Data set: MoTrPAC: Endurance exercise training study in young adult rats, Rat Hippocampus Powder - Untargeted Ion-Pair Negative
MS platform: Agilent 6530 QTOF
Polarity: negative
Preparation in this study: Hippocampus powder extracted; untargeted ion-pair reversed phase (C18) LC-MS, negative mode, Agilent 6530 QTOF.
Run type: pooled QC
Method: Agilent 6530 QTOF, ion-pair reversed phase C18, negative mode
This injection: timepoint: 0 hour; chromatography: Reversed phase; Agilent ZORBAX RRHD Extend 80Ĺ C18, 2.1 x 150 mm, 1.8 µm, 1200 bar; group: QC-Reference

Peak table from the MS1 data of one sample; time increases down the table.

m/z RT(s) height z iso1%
953.136 565 8.5e2 - -
933.573 565 7.7e2 - -
961.943 565 7.2e2 - -
704.041 566 2.8e3 - -
924.267 566 2.4e3 1 38
839.290 566 1.7e3 1 62
967.968 566 1.6e3 - -
975.117 566 1.3e3 1 67
791.994 566 1.3e3 - -
942.588 566 1.2e3 2 74
997.100 566 1.1e3 - -
732.042 567 1.7e3 - -
735.015 567 1.3e3 1 40
1164.097 567 9.2e2 - -
814.047 567 9.1e2 - -
996.065 567 8.7e2 - -
535.037 568 2.2e3 - -
825.083 568 8.7e2 - -
729.003 568 8.0e2 - -
651.035 568 7.5e2 - -
882.219 569 1.0e3 - -
1052.945 570 1.1e3 - -
463.012 571 7.8e2 - -
1033.988 572 7.2e2 - -
749.190 577 1.7e3 1 45
733.387 578 8.0e2 - -
1139.117 579 2.4e3 1 31
750.001 579 2.3e3 1 28
876.255 579 1.4e3 1 31
1183.080 579 1.2e3 1 45
832.025 579 9.4e2 - -
810.048 579 8.4e2 - -
655.108 579 7.4e2 - -
1161.097 580 1.9e3 - -
590.091 580 1.6e3 - -
1117.135 580 1.3e3 1 37
788.068 580 1.2e3 - -
662.047 580 1.1e3 - -
919.956 581 9.8e2 - -
124.985 582 7.2e2 - -
